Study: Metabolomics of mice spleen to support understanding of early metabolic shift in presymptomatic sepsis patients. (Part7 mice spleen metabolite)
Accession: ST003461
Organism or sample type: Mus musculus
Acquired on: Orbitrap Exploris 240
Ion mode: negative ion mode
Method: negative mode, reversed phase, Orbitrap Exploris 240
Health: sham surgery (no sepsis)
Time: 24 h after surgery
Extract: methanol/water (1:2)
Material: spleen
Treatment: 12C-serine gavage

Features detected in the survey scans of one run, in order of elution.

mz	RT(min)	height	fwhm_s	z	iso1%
219.951	12.31	1.1e5	5	-	-
231.871	12.31	4.1e4	46	-	-
214.880	12.31	3.4e4	10	-	-
172.894	12.31	3.3e4	14	-	-
539.825	12.31	3.3e4	11	-	-
224.909	12.32	4.2e4	82	-	-
372.901	12.32	3.6e4	7	-	-
274.960	12.33	5.0e4	139	-	-
327.831	12.33	4.1e4	39	-	-
318.798	12.33	3.9e4	23	-	-
159.887	12.33	3.4e4	16	-	-
191.932	12.34	5.5e4	9	-	-
176.949	12.34	4.4e4	14	-	-
259.872	12.34	3.8e4	5	-	-
141.936	12.34	3.8e4	24	-	-
195.855	12.34	3.5e4	6	-	-
403.849	12.36	3.3e4	8	-	-
384.874	12.38	4.0e4	46	-	-
181.907	12.38	3.6e4	26	-	-
414.851	12.38	3.2e4	5	-	-
178.904	12.38	3.2e4	12	-	-
168.836	12.38	3.1e4	13	-	-
339.807	12.39	5.4e4	112	-	-
278.890	12.39	4.1e4	22	-	-
233.890	12.39	4.0e4	53	-	-
474.193	12.41	8.8e4	7	-	-
437.814	12.41	3.6e4	18	-	-
456.132	12.41	3.5e4	5	-	-
541.824	12.41	3.4e4	8	-	-
597.791	12.41	3.1e4	7	-	-
464.164	12.42	8.7e4	7	-	-
507.876	12.42	3.6e4	65	-	-
404.954	12.42	3.4e4	5	-	-
748.724	12.42	3.3e4	25	-	-
522.776	12.42	3.2e4	20	-	-
114.949	12.42	3.2e4	4	-	-
225.799	12.42	3.1e4	7	-	-
454.135	12.44	5.3e4	7	-	-
325.906	12.44	3.2e4	15	-	-
308.864	12.45	4.3e4	26	-	-
793.690	12.45	3.8e4	13	-	-
462.878	12.46	9.3e4	26	-	-
426.103	12.46	3.2e4	13	-	-
164.836	12.47	4.8e4	82	-	-
157.863	12.47	3.8e4	13	-	-
230.905	12.47	3.7e4	5	-	-
244.884	12.47	3.7e4	7	-	-
474.781	12.47	3.4e4	48	-	-
219.951	12.48	1.2e5	11	-	-
302.874	12.48	4.2e4	56	-	-
539.826	12.48	3.2e4	5	-	-
790.695	12.49	4.0e4	8	-	-
166.994	12.49	3.8e4	22	-	-
178.961	12.49	3.6e4	22	-	-
778.711	12.49	3.2e4	19	-	-
530.792	12.49	3.2e4	7	-	-
309.857	12.50	4.6e4	68	-	-
186.934	12.50	3.5e4	30	-	-
218.952	12.50	3.4e4	11	-	-
250.884	12.50	3.4e4	35	-	-
312.836	12.52	6.4e4	19	-	-
174.952	12.52	4.5e4	69	-	-
142.929	12.52	4.3e4	7	-	-
259.872	12.52	4.2e4	9	-	-
165.894	12.52	3.7e4	6	-	-
228.897	12.52	3.6e4	21	-	-
561.865	12.52	3.5e4	13	-	-
186.853	12.52	3.2e4	7	-	-
173.876	12.54	3.5e4	24	-	-
117.000	12.54	3.2e4	26	-	-
468.816	12.54	3.1e4	10	-	-
598.854	12.56	4.9e4	35	-	-
325.907	12.56	3.9e4	14	-	-
464.803	12.56	3.6e4	10	-	-
102.934	12.58	8.9e4	18	-	-
290.890	12.58	3.9e4	9	-	-
544.818	12.58	3.4e4	5	-	-
236.920	12.58	3.3e4	21	-	-
576.863	12.59	3.9e4	40	-	-
204.974	12.60	3.8e4	16	-	-
256.920	12.60	3.3e4	7	-	-
297.925	12.60	3.2e4	6	-	-
667.704	12.61	3.8e4	36	-	-
202.929	12.61	3.3e4	23	-	-
278.889	12.62	3.5e4	7	-	-
463.890	12.62	3.5e4	13	-	-
264.889	12.65	4.4e4	7	-	-
403.849	12.65	3.9e4	12	-	-
641.776	12.65	3.6e4	8	-	-
165.894	12.66	3.8e4	11	-	-
612.749	12.66	3.4e4	3	-	-
327.906	12.66	3.3e4	11	-	-
594.838	12.67	3.5e4	12	-	-
541.824	12.67	3.4e4	11	-	-
617.767	12.67	3.2e4	7	-	-
312.837	12.68	5.0e4	14	-	-
793.691	12.68	4.0e4	71	-	-
328.890	12.68	3.9e4	9	-	-
527.808	12.68	3.4e4	4	-	-
235.827	12.68	3.2e4	17	-	-
209.919	12.69	5.0e4	11	-	-
166.994	12.69	3.4e4	7	-	-
221.842	12.70	3.5e4	8	-	-
306.908	12.70	3.4e4	25	-	-
579.812	12.71	3.5e4	12	-	-
860.677	12.72	3.7e4	6	-	-
535.807	12.72	3.3e4	25	-	-
330.899	12.72	3.2e4	9	-	-
182.902	12.75	4.9e4	51	-	-
199.887	12.76	3.8e4	22	-	-
244.884	12.77	3.9e4	14	-	-
289.895	12.77	3.7e4	14	-	-
285.853	12.77	3.6e4	22	-	-
262.858	12.77	3.4e4	22	-	-
231.871	12.77	3.3e4	11	-	-
104.929	12.78	4.9e4	57	-	-
142.929	12.78	4.8e4	14	-	-
790.696	12.78	3.6e4	13	-	-
178.904	12.78	3.2e4	13	-	-
223.902	12.79	1.3e5	46	-	-
162.934	12.79	4.8e4	76	-	-
288.936	12.79	4.5e4	60	-	-
235.827	12.79	4.2e4	5	-	-
193.840	12.79	4.0e4	10	-	-
318.798	12.79	4.0e4	7	-	-
219.951	12.80	1.3e5	24	-	-
561.865	12.80	5.1e4	10	-	-
124.891	12.80	4.6e4	208	-	-
417.849	12.80	3.5e4	5	-	-
306.925	12.80	3.4e4	19	-	-
147.935	12.80	3.3e4	34	-	-
527.808	12.81	3.7e4	6	-	-
544.819	12.81	3.5e4	11	-	-
192.890	12.81	3.2e4	4	-	-
597.790	12.82	4.0e4	7	-	-
690.751	12.82	3.2e4	8	-	-
86.947	12.84	4.9e4	13	-	-
259.872	12.84	3.9e4	15	-	-
157.863	12.84	3.8e4	11	-	-
500.784	12.84	3.6e4	14	-	-
257.919	12.86	4.8e4	63	-	-
325.907	12.86	3.5e4	15	-	-
155.897	12.86	3.1e4	24	-	-
276.896	12.87	3.6e4	23	-	-
550.800	12.87	3.3e4	6	-	-
372.901	12.88	3.9e4	53	-	-
266.896	12.89	3.9e4	70	-	-
147.939	12.90	3.4e4	16	-	-
464.802	12.90	3.4e4	14	-	-
778.710	12.91	3.5e4	8	-	-
403.849	12.91	3.4e4	11	-	-
176.949	12.91	3.2e4	26	-	-
256.868	12.92	3.6e4	34	-	-
292.883	12.92	3.2e4	25	-	-
228.897	12.93	4.8e4	9	-	-
233.890	12.93	4.5e4	28	-	-
426.829	12.93	3.9e4	45	-	-
748.723	12.93	3.3e4	5	-	-
669.750	12.93	3.2e4	8	-	-
511.829	12.94	7.9e4	17	-	-
175.962	12.94	6.5e4	50	-	-
201.867	12.94	4.8e4	19	-	-
165.894	12.94	3.9e4	10	-	-
218.952	12.94	3.6e4	3	-	-
130.984	12.94	3.3e4	13	-	-
463.891	12.95	3.6e4	11	-	-
190.923	12.95	3.3e4	5	-	-
102.934	12.97	8.3e4	11	-	-
178.961	12.97	4.5e4	8	-	-
417.849	12.97	4.1e4	17	-	-
214.880	12.97	3.7e4	8	-	-
404.955	12.97	3.5e4	20	-	-
384.874	12.97	3.4e4	25	-	-
582.881	12.98	4.5e4	24	-	-
114.949	12.98	4.2e4	40	-	-
517.241	12.99	4.8e4	7	-	-
532.151	12.99	4.4e4	6	-	-
450.842	12.99	4.1e4	14	-	-
189.940	12.99	3.3e4	11	-	-
756.025	13.00	6.6e4	7	1	57
546.195	13.00	4.5e4	5	-	-
308.864	13.00	4.0e4	28	-	-
154.974	13.00	3.8e4	45	-	-
477.141	13.01	1.7e5	7	1	27
766.054	13.01	1.5e5	5	1	35
219.951	13.01	1.3e5	16	-	-
526.137	13.01	7.8e4	7	1	36
492.109	13.01	5.7e4	5	-	-
620.123	13.01	5.6e4	7	-	-
445.239	13.01	4.4e4	7	-	-
501.155	13.01	3.9e4	5	-	-
159.887	13.01	3.5e4	28	-	-
429.267	13.02	9.4e4	5	-	-
458.129	13.02	6.4e4	6	-	-
490.111	13.02	6.0e4	5	-	-
452.139	13.02	4.1e4	5	-	-
344.864	13.02	3.3e4	5	-	-
487.170	13.03	1.1e5	7	-	-
536.166	13.03	1.0e5	7	1	42
542.180	13.03	6.7e4	5	-	-
503.155	13.03	5.2e4	6	-	-
263.866	13.03	4.5e4	24	-	-
525.771	13.03	4.2e4	21	-	-
758.026	13.03	3.4e4	4	-	-
535.169	13.03	3.4e4	5	-	-
102.933	13.04	6.7e4	4	-	-
319.890	13.04	4.2e4	21	-	-
437.814	13.04	3.5e4	18	-	-
398.887	13.04	3.2e4	6	-	-
187.097	13.05	3.5e4	11	-	-
340.203	13.05	3.4e4	20	-	-
754.740	13.06	5.6e4	12	-	-
168.836	13.06	3.7e4	18	-	-
297.925	13.07	4.2e4	28	-	-
193.840	13.07	3.7e4	16	-	-
285.853	13.09	4.2e4	5	-	-
302.874	13.09	3.5e4	12	-	-
235.827	13.10	4.8e4	4	-	-
216.870	13.10	4.4e4	16	-	-
462.878	13.11	7.3e4	22	-	-
289.895	13.11	4.3e4	64	-	-
365.884	13.11	3.9e4	37	-	-
224.909	13.11	3.6e4	9	-	-
426.103	13.11	3.4e4	5	-	-
191.946	13.11	3.3e4	10	-	-
214.880	13.11	3.3e4	7	-	-
182.902	13.12	4.0e4	14	-	-
206.855	13.12	3.8e4	19	-	-
357.922	13.13	4.9e4	105	-	-
260.902	13.13	3.7e4	14	-	-
228.897	13.13	3.3e4	36	-	-
236.920	13.14	3.2e4	52	-	-
294.880	13.15	4.1e4	160	-	-
176.949	13.15	3.9e4	28	-	-
414.851	13.15	3.5e4	7	-	-
321.872	13.16	3.6e4	6	-	-
244.884	13.16	3.5e4	18	-	-
318.798	13.16	3.1e4	16	-	-
669.750	13.16	3.1e4	14	-	-
747.692	13.17	5.2e4	55	-	-
541.824	13.17	4.0e4	6	-	-
778.712	13.18	3.7e4	18	-	-
324.908	13.20	3.3e4	7	-	-
557.871	13.20	3.3e4	9	-	-
728.811	13.20	3.2e4	5	-	-
556.720	13.21	3.8e4	32	-	-
136.872	13.21	3.4e4	9	-	-
237.959	13.21	3.3e4	8	-	-
619.766	13.22	4.1e4	10	-	-
544.819	13.22	3.9e4	47	-	-
256.867	13.22	3.3e4	5	-	-
101.981	13.22	3.2e4	19	-	-
171.947	13.23	3.6e4	16	-	-
426.829	13.23	3.5e4	10	-	-
128.871	13.23	3.2e4	10	-	-
519.778	13.24	4.7e4	45	-	-
672.780	13.24	4.5e4	59	-	-
417.849	13.24	3.5e4	6	-	-
102.934	13.25	8.4e4	18	-	-
251.915	13.25	3.9e4	57	-	-
142.929	13.25	3.5e4	10	-	-
641.777	13.25	3.4e4	7	-	-
201.867	13.26	5.3e4	5	-	-
162.934	13.26	4.9e4	84	-	-
397.138	13.26	4.4e4	15	-	-
86.947	13.26	3.9e4	11	-	-
173.876	13.26	3.6e4	42	-	-
385.163	13.27	4.4e4	7	-	-
324.846	13.28	3.1e4	13	-	-
246.908	13.29	4.0e4	4	-	-
166.994	13.31	3.6e4	46	-	-
209.919	13.32	5.4e4	20	-	-
319.890	13.32	3.8e4	9	-	-
155.897	13.32	3.5e4	14	-	-
147.939	13.32	3.3e4	25	-	-
292.883	13.33	3.3e4	24	-	-
367.877	13.34	4.0e4	35	-	-
293.179	13.34	3.8e4	5	-	-
325.907	13.34	3.4e4	21	-	-
790.695	13.34	3.2e4	7	-	-
678.797	13.34	3.1e4	11	-	-
219.845	13.35	4.7e4	82	-	-
208.977	13.35	3.9e4	7	-	-
192.890	13.35	3.4e4	15	-	-
206.855	13.35	3.4e4	8	-	-
284.878	13.35	3.3e4	9	-	-
204.974	13.36	3.8e4	16	-	-
340.203	13.36	3.7e4	10	-	-
384.874	13.36	3.2e4	3	-	-
390.873	13.37	5.0e4	128	-	-
403.849	13.38	3.2e4	8	-	-
225.890	13.38	3.2e4	11	-	-
464.803	13.38	3.1e4	7	-	-
372.901	13.39	3.8e4	20	-	-
181.907	13.39	3.2e4	41	-	-
598.854	13.40	4.5e4	65	-	-
522.777	13.40	3.9e4	15	-	-
219.951	13.41	1.2e5	21	-	-
324.908	13.41	3.4e4	14	-	-
117.000	13.41	3.3e4	11	-	-
433.872	13.41	3.3e4	11	-	-
488.779	13.41	3.1e4	9	-	-
200.859	13.43	1.1e5	3	-	-
393.894	13.43	5.2e4	305	-	-
165.894	13.43	5.0e4	13	-	-
350.858	13.43	4.4e4	71	-	-
142.929	13.43	4.2e4	22	-	-
342.854	13.43	4.2e4	66	-	-
202.929	13.43	3.5e4	24	-	-
178.961	13.43	3.1e4	16	-	-
285.853	13.44	5.1e4	26	-	-
527.808	13.44	4.6e4	9	-	-
259.872	13.44	4.6e4	7	-	-
284.878	13.44	3.6e4	7	-	-
227.796	13.44	3.5e4	4	-	-
500.784	13.44	3.3e4	7	-	-
218.952	13.45	4.0e4	43	-	-
333.864	13.45	3.1e4	12	-	-
187.873	13.46	3.6e4	4	-	-
248.922	13.46	3.5e4	27	-	-
541.824	13.46	3.5e4	3	-	-
102.934	13.47	8.2e4	9	-	-
147.942	13.47	3.4e4	30	-	-
193.840	13.48	4.2e4	13	-	-
157.863	13.48	3.9e4	54	-	-
617.768	13.48	3.3e4	9	-	-
155.897	13.48	3.2e4	5	-	-
159.887	13.49	4.0e4	22	-	-
233.890	13.49	3.5e4	4	-	-
538.800	13.49	3.3e4	6	-	-
189.858	13.50	4.9e4	52	-	-
463.891	13.50	3.9e4	15	-	-
319.890	13.50	3.2e4	7	-	-
164.836	13.51	4.4e4	18	-	-
517.779	13.51	3.1e4	4	-	-
342.825	13.53	3.6e4	22	-	-
744.784	13.54	3.3e4	7	-	-
262.858	13.54	3.3e4	18	-	-
302.874	13.55	3.9e4	21	-	-
306.925	13.55	3.7e4	7	-	-
224.909	13.56	3.9e4	17	-	-
178.961	13.56	3.8e4	14	-	-
679.705	13.56	3.6e4	16	-	-
172.894	13.56	3.1e4	18	-	-
327.831	13.57	4.0e4	81	-	-
659.751	13.57	3.4e4	9	-	-
261.881	13.57	3.3e4	11	-	-
244.884	13.58	3.8e4	18	-	-
246.908	13.58	3.7e4	7	-	-
119.033	13.58	3.3e4	8	-	-
343.893	13.58	3.1e4	12	-	-
145.923	13.59	1.1e5	20	-	-
201.867	13.59	4.1e4	7	-	-
114.949	13.59	3.8e4	38	-	-
385.163	13.59	3.8e4	4	-	-
147.939	13.59	3.6e4	14	-	-
192.890	13.59	3.5e4	3	-	-
223.902	13.60	1.4e5	24	-	-
191.946	13.60	4.4e4	12	-	-
344.864	13.60	3.2e4	3	-	-
860.679	13.61	3.5e4	5	-	-
426.829	13.61	3.5e4	18	-	-
193.840	13.61	3.3e4	5	-	-
256.921	13.61	3.2e4	10	-	-
535.808	13.62	3.9e4	3	-	-
384.874	13.62	3.9e4	24	-	-
464.803	13.62	3.9e4	7	-	-
407.879	13.62	3.3e4	7	-	-
251.938	13.64	4.4e4	40	-	-
297.925	13.64	3.8e4	32	-	-
214.926	13.64	3.2e4	7	-	-
209.919	13.65	4.1e4	8	-	-
236.879	13.65	3.4e4	12	-	-
100.953	13.65	3.2e4	11	-	-
483.792	13.66	3.8e4	11	-	-
790.696	13.66	3.7e4	11	-	-
199.887	13.66	3.5e4	35	-	-
594.838	13.66	3.2e4	18	-	-
257.920	13.67	4.3e4	26	-	-
468.816	13.67	4.1e4	16	-	-
518.832	13.68	4.9e4	75	-	-
624.754	13.68	4.5e4	211	-	-
582.881	13.68	3.9e4	28	-	-
233.890	13.68	3.8e4	37	-	-
130.984	13.68	3.2e4	14	-	-
219.951	13.70	1.2e5	16	-	-
102.934	13.70	9.8e4	20	-	-
414.851	13.70	3.6e4	11	-	-
266.896	13.70	3.2e4	4	-	-
309.857	13.71	5.8e4	14	-	-
186.934	13.71	4.2e4	11	-	-
136.906	13.71	4.2e4	166	-	-
231.871	13.71	4.0e4	54	-	-
216.870	13.71	3.9e4	29	-	-
237.959	13.71	3.3e4	11	-	-
597.790	13.72	4.4e4	21	-	-
246.908	13.72	4.3e4	6	-	-
641.777	13.72	3.7e4	10	-	-
454.134	13.72	3.3e4	8	-	-
397.139	13.74	3.6e4	7	-	-
